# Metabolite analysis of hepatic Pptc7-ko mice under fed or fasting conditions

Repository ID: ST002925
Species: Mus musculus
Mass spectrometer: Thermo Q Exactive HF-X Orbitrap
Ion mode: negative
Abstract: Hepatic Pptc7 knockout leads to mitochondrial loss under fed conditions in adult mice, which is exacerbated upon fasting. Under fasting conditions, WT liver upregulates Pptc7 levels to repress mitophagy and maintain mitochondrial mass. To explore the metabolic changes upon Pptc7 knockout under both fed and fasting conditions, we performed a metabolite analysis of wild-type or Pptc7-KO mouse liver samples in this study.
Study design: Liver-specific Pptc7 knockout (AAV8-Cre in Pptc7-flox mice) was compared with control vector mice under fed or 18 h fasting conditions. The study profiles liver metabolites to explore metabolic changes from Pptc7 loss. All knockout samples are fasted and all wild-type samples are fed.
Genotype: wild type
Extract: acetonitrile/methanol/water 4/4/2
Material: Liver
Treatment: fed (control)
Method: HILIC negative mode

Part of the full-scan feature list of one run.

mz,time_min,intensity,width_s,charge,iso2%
192.911,11.71,1.1e6,7,-,-
203.067,11.71,9.6e5,4,-,-
196.903,11.71,8.5e5,9,-,-
427.889,11.71,7.0e5,6,-,-
275.017,11.71,5.7e5,7,-,-
356.898,11.71,5.3e5,5,-,-
428.885,11.71,4.9e5,7,-,-
252.663,11.71,4.9e5,11,3,-
114.935,11.72,8.3e5,9,-,-
372.857,11.73,3.8e6,6,1,-
314.888,11.73,1.7e6,5,-,-
432.823,11.73,6.7e5,6,1,-
295.880,11.73,6.0e5,12,-,-
137.986,11.73,5.0e5,15,-,-
313.890,11.74,4.1e6,6,1,-
294.880,11.74,4.0e6,12,-,-
426.889,11.74,3.9e6,6,-,-
195.905,11.74,3.1e6,7,-,-
486.856,11.74,2.6e6,5,1,19
270.935,11.74,2.4e6,6,-,-
504.867,11.74,1.8e6,5,1,23
468.845,11.74,1.7e6,5,1,-
91.029,11.74,1.0e6,9,-,-
450.835,11.74,9.7e5,5,1,-
564.833,11.74,8.4e5,4,1,-
582.844,11.74,6.4e5,4,1,-
334.873,11.74,6.0e5,4,-,-
116.928,11.75,2.4e6,8,-,-
157.005,11.75,1.1e6,58,-,-
414.977,11.76,4.7e6,4,1,-
269.518,11.76,4.5e6,3,2,-
272.883,11.76,3.1e6,6,-,-
336.898,11.76,2.1e6,9,1,12
300.978,11.76,1.6e6,4,-,-
492.954,11.76,1.3e6,4,-,-
229.082,11.76,1.2e6,4,-,-
432.987,11.76,9.9e5,3,1,-
510.964,11.76,8.8e5,4,-,-
665.215,11.76,7.5e5,5,-,-
273.883,11.76,7.2e5,6,-,-
522.033,11.76,6.7e5,3,-,-
588.943,11.76,5.7e5,3,-,-
763.192,11.76,5.3e5,4,-,-
396.865,11.76,4.8e5,4,-,-
208.934,11.77,4.7e6,5,-,-
370.868,11.77,3.5e6,5,1,-
308.507,11.77,3.0e6,2,2,-
462.067,11.77,2.7e6,3,1,-
210.931,11.77,1.9e6,5,-,-
311.901,11.77,1.6e6,6,-,-
554.123,11.77,1.5e6,4,1,-
136.990,11.77,1.4e6,27,-,-
293.891,11.77,1.2e6,7,-,-
260.513,11.77,1.1e6,3,-,-
430.836,11.77,9.0e5,4,1,-
200.056,11.77,7.9e5,4,-,-
286.912,11.77,7.9e5,5,-,-
347.495,11.77,7.5e5,2,-,-
199.001,11.77,6.2e5,4,-,-
294.888,11.77,5.7e5,7,-,-
442.017,11.77,5.6e5,5,-,-
209.934,11.77,5.0e5,5,-,-
335.902,11.77,4.9e5,8,-,-
341.025,11.77,4.9e5,4,-,-
101.023,11.78,2.6e6,4,-,-
130.956,11.78,7.4e5,9,-,-
313.931,11.79,2.9e6,7,-,-
314.929,11.79,5.4e5,8,-,-
236.953,11.80,8.2e5,6,1,-
237.950,11.80,5.8e5,7,-,-
258.038,11.80,5.4e5,5,-,-
428.026,11.81,2.7e6,4,1,-
234.921,11.81,2.5e6,8,-,-
487.100,11.81,2.1e6,4,1,-
547.121,11.81,1.5e6,4,1,69
233.924,11.82,3.7e6,9,1,-
671.055,11.82,6.2e5,4,-,-
585.077,11.82,5.4e5,3,-,-
633.127,11.83,4.1e6,4,1,10
292.946,11.83,3.9e6,11,-,-
334.026,11.83,3.8e6,4,2,-
316.059,11.83,2.8e6,5,2,-
136.990,11.83,1.4e6,12,-,-
233.978,11.83,1.2e6,5,1,30
234.975,11.83,1.1e6,6,-,-
742.068,11.83,9.6e5,3,-,-
639.104,11.83,9.1e5,2,2,-
155.946,11.83,8.3e5,9,-,-
705.020,11.83,8.1e5,4,1,54
640.104,11.83,8.1e5,3,2,-
293.945,11.83,5.9e5,9,-,-
156.943,11.83,5.6e5,11,-,-
658.082,11.83,4.8e5,5,2,-
272.089,11.84,1.3e6,4,-,-
96.975,11.84,1.0e6,6,-,-
304.061,11.84,9.1e5,4,-,-
304.723,11.84,8.3e5,4,2,-
305.410,11.84,7.4e5,3,2,-
76.969,11.84,6.3e5,16,-,-
214.968,11.84,4.9e5,6,-,-
687.056,11.86,2.3e6,4,1,28
117.018,11.86,2.0e6,5,-,-
335.038,11.86,1.4e6,5,2,-
671.085,11.86,7.7e5,5,1,25
391.908,11.86,6.1e5,2,-,-
343.024,11.87,3.0e6,4,2,-
370.868,11.87,1.4e6,2,-,-
325.045,11.87,1.4e6,5,2,-
725.013,11.87,1.0e6,3,1,30
344.022,11.87,6.4e5,5,2,-
172.810,11.87,5.7e5,6,-,-
411.029,11.88,6.0e5,2,-,-
114.935,11.89,7.3e5,6,-,-
164.937,11.89,4.9e5,5,-,-
85.003,11.90,7.3e5,9,-,-
309.087,11.91,8.1e5,5,-,-
74.024,11.92,1.6e6,10,-,-
116.024,11.92,1.4e6,47,-,-
347.043,11.92,4.9e5,4,-,-
134.046,11.93,1.2e6,46,-,-
292.924,11.93,9.3e5,12,-,-
156.886,11.94,6.0e5,7,-,-
390.901,11.94,4.9e5,10,-,-
101.023,11.95,2.3e6,9,-,-
330.879,11.96,1.3e6,11,-,-
428.857,11.97,1.0e6,11,-,-
252.039,11.97,5.4e5,8,-,-
157.474,11.99,6.9e5,5,-,-
144.973,11.99,5.7e5,11,-,-
132.945,12.00,8.4e5,13,-,-
646.876,12.01,3.2e6,6,1,49
270.935,12.01,1.9e6,16,-,-
310.934,12.01,1.2e6,10,-,-
355.919,12.01,9.7e5,6,-,-
744.853,12.01,9.4e5,5,1,78
506.888,12.01,9.0e5,7,-,-
504.845,12.01,7.5e5,7,-,-
187.001,12.01,6.4e5,9,-,-
436.906,12.01,6.3e5,6,-,-
602.822,12.01,6.3e5,9,-,-
588.834,12.01,6.2e5,6,-,-
728.879,12.01,5.9e5,5,-,-
686.812,12.01,5.5e5,6,-,-
428.877,12.01,5.2e5,16,-,-
139.975,12.02,2.5e6,11,-,-
408.911,12.02,1.5e6,8,1,24
466.889,12.02,1.5e6,11,1,26
368.912,12.02,1.4e6,13,-,-
406.868,12.02,1.0e6,11,1,27
564.866,12.02,8.4e5,11,1,38
454.918,12.02,8.2e5,6,-,-
338.929,12.02,7.6e5,6,-,-
453.896,12.02,7.5e5,6,1,36
356.940,12.02,6.5e5,6,-,-
552.896,12.02,5.8e5,6,-,-
630.902,12.03,1.6e6,7,1,42
330.956,12.03,6.2e5,14,-,-
156.955,12.04,3.2e6,13,-,-
156.508,12.04,6.6e5,6,-,-
157.576,12.04,5.3e5,9,-,-
157.028,12.05,1.4e6,5,-,-
516.951,12.07,2.1e6,9,1,24
141.123,12.08,2.5e6,4,-,-
614.928,12.08,7.2e5,9,-,-
314.905,12.09,5.0e5,6,-,-
162.939,12.10,2.7e6,6,-,-
239.997,12.10,1.0e6,11,-,-
141.127,12.10,9.9e5,5,-,-
392.937,12.10,7.3e5,7,-,-
390.893,12.10,6.0e5,5,-,-
294.960,12.10,5.7e5,8,-,-
88.039,12.12,2.1e6,43,-,-
141.105,12.12,7.8e5,3,-,-
598.954,12.13,9.4e5,6,1,25
141.103,12.13,6.5e5,6,-,-
376.963,12.14,7.2e5,8,-,-
500.977,12.15,2.9e6,7,-,-
360.989,12.15,1.2e6,8,-,-
240.992,12.15,1.1e6,12,-,-
664.984,12.15,7.7e5,7,-,-
278.986,12.15,7.3e5,9,-,-
456.923,12.15,5.4e5,10,-,-
502.976,12.15,5.0e5,8,-,-
458.966,12.15,4.9e5,8,-,-
140.985,12.16,4.2e6,6,1,-
178.972,12.16,2.8e6,15,-,-
582.980,12.16,1.5e6,7,-,-
225.024,12.16,9.2e5,8,-,-
127.996,12.16,7.5e5,10,-,-
222.804,12.16,7.5e5,8,-,-
374.920,12.16,7.3e5,10,-,-
373.010,12.16,6.8e5,6,-,-
298.931,12.16,6.7e5,9,-,-
299.006,12.16,5.6e5,15,-,-
380.935,12.16,5.2e5,7,-,-
116.971,12.17,1.1e6,11,-,-
122.021,12.17,1.1e6,11,-,-
304.678,12.17,5.1e5,6,-,-
141.126,12.18,4.5e6,4,1,-
260.975,12.18,7.7e5,8,-,-
141.426,12.18,7.5e5,7,-,-
390.001,12.18,7.3e5,5,-,-
140.608,12.18,7.0e5,5,-,-
567.006,12.19,3.5e6,7,1,10
633.035,12.19,1.7e6,5,1,-
649.010,12.19,1.4e6,6,1,-
141.428,12.19,1.3e6,7,-,-
140.605,12.19,1.2e6,4,-,-
225.994,12.19,1.0e6,7,-,-
209.004,12.19,8.6e5,8,-,-
141.514,12.19,7.0e5,8,-,-
307.997,12.19,6.5e5,7,-,-
715.038,12.19,6.2e5,4,-,-
731.012,12.19,5.1e5,5,-,-
276.942,12.20,8.8e5,10,-,-
364.960,12.20,6.0e5,5,-,-
99.005,12.21,1.8e6,14,-,-
345.015,12.21,1.8e6,7,-,-
181.009,12.21,1.7e6,9,-,-
263.012,12.21,1.4e6,7,-,-
427.018,12.21,9.9e5,6,-,-
358.945,12.21,9.5e5,7,-,-
282.958,12.21,9.2e5,7,-,-
291.007,12.21,7.7e5,7,-,-
442.992,12.21,7.5e5,8,-,-
171.027,12.21,6.2e5,15,-,-
140.518,12.21,4.9e5,11,-,-
410.987,12.21,4.8e5,7,-,-
254.961,12.22,3.4e6,128,-,-
440.949,12.22,7.6e5,4,-,-
141.105,12.25,6.9e5,4,-,-
114.935,12.26,7.6e5,8,-,-
140.929,12.28,8.8e5,6,-,-
146.850,12.28,6.5e5,4,-,-
116.971,12.29,5.3e5,33,-,-
148.969,12.31,7.5e5,68,-,-
82.953,12.32,1.6e6,7,-,-
114.935,12.32,6.7e5,13,-,-
112.985,12.33,5.5e5,10,-,-
123.901,12.33,5.5e5,11,-,-
387.117,12.37,5.6e5,6,-,-
141.126,12.38,7.4e5,3,-,-
221.060,12.44,7.4e5,6,-,-
141.047,12.45,6.1e5,28,-,-
101.023,12.48,2.4e6,44,-,-
202.938,12.48,1.8e6,13,1,41
253.086,12.49,1.2e6,4,1,-
330.902,12.49,7.2e5,30,-,-
141.123,12.54,6.4e5,2,-,-
124.001,12.59,1.1e6,48,-,-
74.024,12.59,8.4e5,202,-,-
123.901,12.59,6.7e5,133,-,-
96.975,12.62,9.3e5,179,-,-
112.985,12.65,5.5e5,227,-,-
141.123,12.66,9.1e5,10,-,-
68.013,12.73,6.5e5,168,-,-
116.024,12.74,1.0e6,9,-,-
76.969,12.77,7.0e5,34,-,-
114.935,12.79,5.4e5,8,-,-
140.985,12.83,1.1e6,12,-,-
84.950,12.84,9.2e5,34,-,-
88.039,12.86,1.6e6,17,-,-
101.023,12.87,2.1e6,8,-,-
116.024,12.87,1.2e6,15,-,-
78.958,12.90,3.9e6,5,-,-
217.988,12.90,2.0e6,4,-,-
222.014,12.90,1.9e6,4,-,-
295.966,12.90,1.6e6,4,-,-
306.076,12.91,5.6e5,171,1,-
136.990,12.92,1.6e6,34,-,-
141.048,12.96,5.6e5,15,-,-
76.968,13.00,5.1e5,3,-,-
101.023,13.02,2.0e6,9,-,-
91.029,13.03,1.1e6,160,-,-
140.907,13.04,1.2e6,10,-,-
146.849,13.04,5.7e5,15,-,-
154.027,13.07,1.2e6,5,-,-
103.039,13.07,6.2e5,101,-,-
101.023,13.09,2.0e6,6,-,-
174.947,13.11,1.7e6,122,-,-
76.969,13.11,7.9e5,11,-,-
116.024,13.12,9.9e5,4,-,-
173.103,13.13,8.6e5,24,-,-
95.979,13.16,7.6e5,49,-,-
155.036,13.16,4.9e5,10,-,-
252.924,13.20,8.8e5,107,-,-
114.935,13.20,6.1e5,6,-,-
101.023,13.21,1.9e6,7,-,-
88.039,13.21,1.4e6,13,-,-
168.042,13.22,1.4e6,6,1,-
84.950,13.24,1.3e6,28,-,-
101.023,13.28,1.6e6,2,1,-
76.969,13.29,7.8e5,21,-,-
136.990,13.32,1.9e6,30,-,-
140.985,13.32,8.5e5,4,-,-
154.967,13.32,5.3e5,19,-,-
154.876,13.33,1.3e6,12,-,-
88.039,13.34,1.5e6,14,-,-
116.928,13.36,6.9e5,108,-,-
120.037,13.36,8.2e5,137,-,-
194.058,13.39,5.1e5,5,-,-
84.950,13.42,1.3e6,4,-,-
116.024,13.42,1.1e6,31,-,-
84.950,13.46,1.2e6,3,-,-
88.039,13.51,1.4e6,3,-,-
84.950,13.52,1.2e6,3,-,-
140.985,13.54,8.2e5,7,-,-
76.969,13.54,7.7e5,6,-,-
114.935,13.55,5.0e5,5,-,-
155.036,13.59,5.5e5,24,-,-
84.950,13.62,1.4e6,12,-,-
154.967,13.66,5.0e5,11,-,-
155.037,13.67,5.4e5,8,-,-
114.935,13.69,4.9e5,11,-,-
76.969,13.70,7.9e5,6,-,-
155.035,13.74,5.4e5,10,-,-
101.023,13.75,1.6e6,15,-,-
154.965,13.76,5.6e5,22,-,-
119.946,13.77,4.8e5,118,-,-
76.969,13.79,7.9e5,5,-,-
136.990,13.85,2.0e6,43,-,-
101.023,13.85,1.7e6,3,-,-
154.876,13.85,1.5e6,52,-,-
172.810,13.85,1.3e6,37,-,-
88.039,13.87,1.3e6,10,-,-
76.969,13.88,8.6e5,7,-,-
192.042,13.89,9.8e5,7,-,-
114.935,13.91,5.2e5,7,-,-
140.985,13.92,9.6e5,3,-,-
154.965,13.93,5.9e5,17,-,-
172.915,13.93,4.9e5,14,-,-
140.985,13.99,9.2e5,9,-,-
101.023,14.00,1.7e6,8,1,-
84.950,14.01,1.4e6,19,-,-
88.039,14.01,1.2e6,3,-,-
434.861,14.01,8.8e5,95,-,-
629.746,14.01,7.6e5,51,-,-
630.744,14.01,6.6e5,44,-,-
101.023,14.06,1.6e6,15,-,-
114.935,14.16,5.0e5,3,-,-
84.950,14.17,1.5e6,5,-,-
88.039,14.18,1.2e6,16,-,-
688.713,14.18,5.9e5,43,1,-
172.998,14.19,5.1e5,17,-,-
76.969,14.22,8.4e5,28,-,-
84.950,14.23,1.6e6,4,-,-
295.920,14.23,9.3e5,439,-,-
78.958,14.24,3.7e6,7,-,-
122.984,14.24,1.2e6,6,-,-
191.019,14.24,1.0e6,10,-,-
245.054,14.24,5.9e5,7,-,-
237.957,14.24,4.8e5,281,-,-
194.905,14.26,9.4e5,109,-,-
133.013,14.27,3.4e6,17,1,-
324.082,14.27,5.4e5,7,-,-
236.953,14.27,2.0e6,504,-,-
415.990,14.27,1.2e6,7,1,-
320.057,14.27,7.1e5,6,-,-
84.950,14.28,1.6e6,3,-,-
356.024,14.28,7.1e5,7,1,-
114.935,14.28,5.5e5,8,-,-
336.898,14.29,1.9e6,506,-,-
237.950,14.29,1.5e6,435,-,-
613.901,14.29,5.0e5,8,1,25
416.045,14.29,5.0e5,7,-,-
140.985,14.31,8.9e5,23,-,-
396.865,14.32,6.4e5,209,-,-
101.023,14.34,1.5e6,13,-,-
84.950,14.35,1.5e6,6,-,-
116.927,14.36,5.5e5,16,-,-
114.935,14.36,5.3e5,7,-,-
155.124,14.39,1.0e6,5,-,-
173.102,14.39,8.2e5,4,-,-
154.967,14.42,5.9e5,14,-,-
76.969,14.45,8.7e5,5,-,-
155.035,14.45,6.4e5,15,-,-
172.917,14.48,4.9e5,6,-,-
76.969,14.48,8.2e5,3,-,-
114.935,14.48,5.4e5,10,-,-
373.897,14.50,1.4e6,359,-,-
335.902,14.50,5.5e5,241,-,-
173.102,14.51,6.1e5,5,-,-
103.039,14.51,5.9e5,39,-,-
101.023,14.52,1.5e6,9,-,-
136.990,14.53,2.2e6,18,-,-
337.898,14.53,5.0e5,161,-,-
116.024,14.54,1.1e6,18,-,-
116.928,14.55,5.6e5,128,-,-
96.969,14.57,1.5e6,3,-,-
84.950,14.57,1.4e6,15,-,-
140.985,14.57,9.6e5,3,-,-
140.985,14.62,1.0e6,5,-,-
154.965,14.62,6.5e5,11,-,-
172.915,14.62,5.3e5,19,-,-
96.969,14.63,1.6e6,22,-,-
95.979,14.63,1.0e6,82,-,-
134.046,14.63,8.6e5,13,-,-
155.038,14.64,4.9e5,7,-,-
124.006,14.67,7.4e5,82,-,-
73.028,14.78,9.7e5,302,-,-
